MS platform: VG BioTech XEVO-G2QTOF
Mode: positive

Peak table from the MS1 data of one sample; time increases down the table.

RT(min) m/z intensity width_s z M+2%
8.16 149.930 2.0e2 3 - -
8.16 89.506 1.6e2 3 - -
8.16 113.101 1.4e2 2 - -
8.16 153.125 1.4e2 3 - -
8.17 158.002 4.6e2 4 - -
8.17 141.983 1.5e2 4 - -
8.17 182.960 1.5e2 4 - -
8.17 227.201 1.4e2 5 - -
8.17 156.987 1.6e2 4 - -
8.17 511.199 1.6e2 1 - -
8.17 147.934 1.2e2 4 - -
8.18 223.985 1.6e2 9 - -
8.19 188.958 2.0e2 7 - -
8.19 142.125 1.9e2 1 - -
8.19 102.033 1.4e2 2 - -
8.19 149.928 1.8e2 2 - -
8.19 110.019 2.9e2 1 - -
8.19 142.120 2.0e2 2 - -
8.19 211.170 1.2e2 6 - -
8.19 154.988 1.2e2 2 - -
8.19 297.240 1.2e2 5 - -
8.19 239.201 1.2e2 2 - -
8.20 160.096 1.5e2 8 - -
8.20 153.126 1.4e2 1 - -
8.21 225.162 1.4e2 2 - -
8.21 355.096 2.4e2 2 - -
8.22 111.521 3.3e2 1 - -
8.22 648.207 2.7e2 3 - -
8.22 156.991 1.9e2 4 - -
8.22 355.105 1.6e2 2 - -
8.22 325.234 1.6e2 2 - -
8.22 171.143 2.1e2 1 - -
8.22 251.199 1.7e2 1 - -
8.22 295.227 1.7e2 2 - -
8.22 130.053 1.6e2 3 - -
8.23 91.502 1.5e2 1 - -
8.23 186.975 1.2e2 3 - -
8.23 158.963 3.2e2 3 - -
8.23 297.240 2.3e2 2 - -
8.23 131.530 2.0e2 3 - -
8.24 147.931 1.6e2 3 - -
8.24 188.953 1.5e2 2 - -
8.24 224.164 3.7e2 5 - -
8.24 281.242 2.2e2 5 - -
8.25 158.959 2.5e2 1 - -
8.26 602.283 2.3e2 4 - -
8.26 199.172 1.5e2 2 - -
8.26 90.509 2.2e2 1 - -
8.26 149.931 1.8e2 2 - -
8.26 602.273 1.4e2 3 - -
8.26 171.148 1.2e2 2 - -
8.26 169.974 1.3e2 6 - -
8.27 355.105 1.6e2 2 - -
8.27 527.195 1.8e2 2 - -
8.27 213.183 1.5e2 2 - -
8.27 190.958 1.4e2 2 - -
8.27 297.245 1.2e2 4 - -
8.28 158.963 2.3e2 2 - -
8.28 223.985 1.2e2 5 - -
8.28 157.999 3.4e2 4 - -
8.28 527.181 1.5e2 1 - -
8.28 142.120 1.3e2 2 - -
8.28 648.215 2.3e2 5 - -
8.29 91.506 2.3e2 4 - -
8.29 147.929 1.4e2 3 - -
8.30 279.232 2.4e2 6 - -
8.30 509.188 1.8e2 4 - -
8.30 156.989 2.2e2 3 - -
8.30 284.907 1.5e2 3 - -
8.30 188.961 1.3e2 4 - -
8.30 224.163 4.7e2 4 - -
8.30 158.958 3.1e2 4 - -
8.30 130.964 1.8e2 3 - -
8.30 579.245 1.7e2 4 - -
8.30 85.075 1.7e2 3 - -
8.30 355.101 1.6e2 3 - -
8.31 579.257 3.0e2 3 - -
8.31 94.044 1.4e2 3 - -
8.33 186.981 2.6e2 5 - -
8.33 648.203 2.6e2 3 1 -
8.33 130.008 1.8e2 4 - -
8.33 449.107 1.7e2 5 - -
8.33 281.253 1.5e2 3 - -
8.33 111.119 1.3e2 4 - -
8.34 139.987 3.6e2 5 - -
8.34 199.168 2.5e2 4 - -
8.34 381.082 1.5e2 4 - -
8.34 188.957 1.9e2 6 - -
8.34 156.991 1.6e2 3 - -
8.35 111.116 2.8e2 3 - -
8.35 223.990 1.8e2 4 - -
8.35 227.197 1.9e2 1 - -
8.35 297.241 1.7e2 1 - -
8.36 511.211 1.3e2 3 - -
8.36 224.163 4.9e2 1 - -
8.36 112.519 2.3e2 3 - -
8.37 153.132 2.2e2 2 - -
8.37 579.266 1.6e2 1 - -
8.37 160.090 1.2e2 2 - -
8.37 353.265 3.6e2 2 - -
8.37 171.151 1.3e2 2 - -
8.37 190.961 1.6e2 2 - -
8.37 449.116 1.5e2 2 - -
8.37 147.931 1.5e2 2 - -
8.38 527.187 1.8e2 3 - -
8.38 113.019 1.6e2 2 - -
8.38 182.963 1.4e2 3 - -
8.39 130.007 2.0e2 6 - -
8.39 141.982 1.9e2 2 - -
8.39 130.047 1.6e2 1 - -
8.39 353.270 5.1e2 3 1 -
8.39 449.111 2.1e2 2 - -
8.40 186.980 2.5e2 2 - -
8.40 142.122 2.0e2 4 - -
8.40 527.197 1.6e2 3 - -
8.40 715.332 1.4e2 1 - -
8.40 169.974 1.4e2 1 - -
8.40 176.089 1.3e2 7 - -
8.40 131.531 1.3e2 2 - -
8.41 367.150 3.0e2 3 - -
8.41 279.233 2.6e2 5 - -
8.41 113.016 1.8e2 5 - -
8.41 355.102 2.4e2 4 - -
8.42 225.165 2.1e2 2 - -
8.42 335.264 1.8e2 1 - -
8.42 90.503 2.0e2 5 - -
8.42 281.237 1.8e2 2 - -
8.42 143.038 1.2e2 7 - -
8.43 130.010 2.0e2 2 - -
8.43 199.170 1.9e2 2 - -
8.43 131.533 2.6e2 2 - -
8.43 223.985 2.3e2 8 - -
8.43 295.225 1.4e2 3 - -
8.44 147.932 1.8e2 3 - -
8.45 297.241 2.1e2 4 - -
8.45 190.959 1.6e2 3 - -
8.45 279.228 2.5e2 3 - -
8.45 186.980 2.4e2 3 - -
8.45 130.050 1.8e2 3 - -
8.45 527.187 1.7e2 5 - -
8.46 281.243 3.1e2 2 - -
8.47 158.961 3.0e2 7 - -
8.47 149.932 2.0e2 4 - -
8.47 114.017 1.7e2 1 - -
8.47 142.123 1.7e2 6 - -
8.48 188.958 1.8e2 7 - -
8.48 156.989 1.8e2 7 - -
8.51 224.165 4.2e2 4 - -
8.51 190.957 2.2e2 3 - -
8.51 158.965 1.8e2 3 - -
8.51 91.501 1.7e2 4 - -
8.51 279.230 3.6e2 5 - -
8.52 213.186 1.6e2 2 - -
8.52 110.019 2.9e2 4 - -
8.52 94.044 1.5e2 1 - -
8.52 195.994 1.5e2 2 - -
8.53 90.506 4.8e2 5 - -
8.53 113.017 2.1e2 4 - -
8.53 518.328 2.1e2 4 - -
8.53 131.534 1.7e2 3 - -
8.53 91.505 1.5e2 2 - -
8.54 281.246 3.4e2 7 - -
8.54 227.203 2.1e2 2 - -
8.54 518.319 2.4e2 2 - -
8.54 648.220 2.2e2 6 - -
8.54 171.149 1.6e2 5 - -
8.54 149.929 1.3e2 5 - -
8.55 112.518 2.1e2 2 - -
8.55 186.979 1.9e2 1 - -
8.55 130.009 1.6e2 2 - -
8.55 160.098 1.2e2 2 - -
8.55 140.997 1.4e2 3 - -
8.56 163.033 2.4e2 2 - -
8.56 85.077 1.5e2 2 - -
8.57 527.187 1.5e2 2 - -
8.57 649.223 1.3e2 2 - -
8.57 110.018 1.6e2 2 - -
8.57 295.226 1.4e2 2 - -
8.57 281.243 2.1e2 3 - -
8.57 355.106 1.8e2 2 - -
8.57 186.978 1.3e2 2 - -
8.58 279.231 3.9e2 3 - -
8.58 158.002 3.3e2 2 - -
8.58 113.015 1.7e2 4 - -
8.58 251.202 1.2e2 2 - -
8.59 111.523 3.8e2 1 - -
8.59 139.988 3.7e2 4 - -
8.59 141.982 2.6e2 2 - -
8.59 158.007 2.0e2 2 - -
8.59 648.219 1.8e2 1 - -
8.60 186.982 2.1e2 8 - -
8.60 113.019 2.1e2 1 - -
8.60 147.929 1.2e2 8 - -
8.61 353.270 1.8e2 1 - -
8.61 91.505 1.6e2 1 - -
8.61 151.036 1.4e2 3 - -
8.61 130.048 1.6e2 5 - -
8.61 275.200 2.3e2 5 - -
8.62 171.147 1.3e2 3 - -
8.62 421.238 5.2e2 3 1 -
